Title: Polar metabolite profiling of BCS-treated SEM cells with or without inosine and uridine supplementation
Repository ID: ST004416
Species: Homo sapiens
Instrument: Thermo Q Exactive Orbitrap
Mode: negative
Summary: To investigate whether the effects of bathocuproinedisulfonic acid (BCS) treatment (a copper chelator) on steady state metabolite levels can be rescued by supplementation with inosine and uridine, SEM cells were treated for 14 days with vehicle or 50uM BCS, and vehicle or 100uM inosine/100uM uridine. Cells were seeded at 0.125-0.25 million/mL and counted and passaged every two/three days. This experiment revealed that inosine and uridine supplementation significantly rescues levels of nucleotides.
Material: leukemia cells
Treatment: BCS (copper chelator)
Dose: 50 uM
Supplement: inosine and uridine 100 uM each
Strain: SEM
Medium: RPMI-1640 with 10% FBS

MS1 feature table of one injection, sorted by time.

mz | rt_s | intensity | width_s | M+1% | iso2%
399.021 | 995 | 3.3e4 | 21 | - | -
329.925 | 995 | 2.8e4 | 71 | - | -
80.965 | 996 | 6.5e5 | 11 | - | -
96.960 | 996 | 5.5e5 | 9 | - | -
112.989 | 996 | 1.5e5 | 9 | - | -
407.902 | 996 | 3.7e4 | 74 | - | -
380.863 | 996 | 2.6e4 | 37 | - | -
197.978 | 996 | 2.6e4 | 42 | - | -
527.957 | 996 | 1.8e4 | 15 | - | -
175.018 | 997 | 4.5e4 | 45 | - | -
189.041 | 997 | 2.2e4 | 44 | - | -
142.052 | 997 | 2.1e4 | 50 | - | -
298.156 | 997 | 1.9e4 | 9 | - | -
193.025 | 999 | 2.2e4 | 16 | - | -
330.922 | 999 | 2.1e4 | 21 | - | -
510.876 | 999 | 2.1e4 | 13 | - | -
131.073 | 999 | 1.9e4 | 15 | - | -
96.960 | 1000 | 5.1e5 | 21 | - | -
228.000 | 1000 | 2.3e4 | 49 | - | -
288.909 | 1001 | 3.1e4 | 49 | - | -
357.010 | 1001 | 2.5e4 | 13 | - | -
77.970 | 1001 | 2.0e4 | 52 | - | -
197.098 | 1001 | 2.0e4 | 7 | - | -
208.935 | 1002 | 1.4e5 | 67 | - | -
332.897 | 1002 | 2.6e4 | 67 | - | -
134.917 | 1002 | 2.4e4 | 25 | - | -
80.965 | 1004 | 6.5e5 | 5 | - | -
171.001 | 1004 | 2.4e4 | 45 | - | -
90.028 | 1004 | 2.0e4 | 9 | - | -
408.899 | 1004 | 1.9e4 | 16 | - | -
210.932 | 1005 | 6.0e4 | 51 | - | -
198.987 | 1005 | 2.1e4 | 48 | - | -
154.063 | 1005 | 2.0e4 | 20 | - | -
226.182 | 1005 | 1.9e4 | 22 | - | -
430.864 | 1006 | 3.6e4 | 99 | - | -
234.933 | 1006 | 2.0e4 | 23 | - | -
286.912 | 1007 | 6.1e4 | 51 | - | -
414.845 | 1007 | 2.7e4 | 45 | - | -
112.989 | 1009 | 1.4e5 | 13 | - | -
157.015 | 1010 | 5.2e4 | 55 | - | -
456.939 | 1010 | 2.0e4 | 23 | - | -
173.105 | 1010 | 1.8e4 | 32 | - | -
80.965 | 1011 | 6.6e5 | 10 | - | -
228.994 | 1011 | 1.0e5 | 67 | - | -
234.922 | 1011 | 2.6e4 | 28 | - | -
100.012 | 1011 | 2.1e4 | 34 | - | -
226.997 | 1012 | 2.9e5 | 67 | - | -
436.828 | 1012 | 2.3e4 | 18 | - | -
242.905 | 1012 | 2.1e4 | 29 | - | -
169.027 | 1012 | 2.1e4 | 17 | - | -
213.187 | 1012 | 1.9e4 | 7 | - | -
124.005 | 1013 | 3.1e4 | 15 | - | -
550.919 | 1013 | 1.9e4 | 15 | - | -
174.910 | 1013 | 1.8e4 | 21 | - | -
289.029 | 1015 | 1.8e4 | 32 | - | -
313.931 | 1016 | 3.1e4 | 39 | - | -
135.046 | 1016 | 2.3e4 | 45 | - | -
235.954 | 1017 | 2.6e4 | 49 | - | -
417.031 | 1017 | 2.3e4 | 9 | - | -
163.016 | 1017 | 2.0e4 | 9 | - | -
111.029 | 1017 | 2.0e4 | 18 | - | -
338.989 | 1017 | 1.9e4 | 10 | - | -
123.030 | 1017 | 1.9e4 | 21 | - | -
80.965 | 1018 | 6.5e5 | 22 | - | -
89.024 | 1018 | 4.4e5 | 17 | - | -
236.005 | 1018 | 2.8e4 | 30 | - | -
207.024 | 1020 | 2.3e4 | 9 | - | -
248.928 | 1020 | 2.2e4 | 7 | - | -
482.961 | 1020 | 2.2e4 | 52 | - | -
121.001 | 1020 | 2.1e4 | 37 | - | -
194.988 | 1020 | 2.1e4 | 12 | - | -
192.031 | 1020 | 2.0e4 | 7 | - | -
333.019 | 1021 | 2.0e4 | 42 | - | -
102.020 | 1023 | 2.1e4 | 20 | - | -
197.098 | 1023 | 2.1e4 | 20 | - | -
216.052 | 1023 | 1.9e4 | 20 | - | -
394.999 | 1024 | 2.3e4 | 20 | - | -
252.994 | 1024 | 2.0e4 | 32 | - | -
426.991 | 1024 | 1.9e4 | 14 | - | -
89.024 | 1026 | 4.5e5 | 7 | - | -
112.989 | 1026 | 1.6e5 | 10 | - | -
297.883 | 1026 | 2.8e4 | 44 | - | -
427.958 | 1026 | 2.3e4 | 28 | - | -
233.031 | 1026 | 1.9e4 | 17 | - | -
436.827 | 1027 | 2.0e4 | 12 | - | -
289.029 | 1027 | 2.0e4 | 20 | - | -
184.026 | 1027 | 1.8e4 | 33 | - | -
169.088 | 1028 | 2.1e4 | 18 | - | -
111.030 | 1028 | 1.9e4 | 14 | - | -
226.182 | 1029 | 1.9e4 | 20 | - | -
100.986 | 1031 | 2.8e5 | 38 | - | -
192.974 | 1032 | 2.0e4 | 32 | - | -
122.969 | 1038 | 3.1e5 | 33 | - | -
112.989 | 1038 | 1.6e5 | 12 | - | -
207.024 | 1038 | 1.8e4 | 18 | - | -
360.888 | 1039 | 2.5e4 | 45 | - | -
197.978 | 1039 | 2.1e4 | 14 | - | -
100.986 | 1042 | 3.8e5 | 11 | - | -
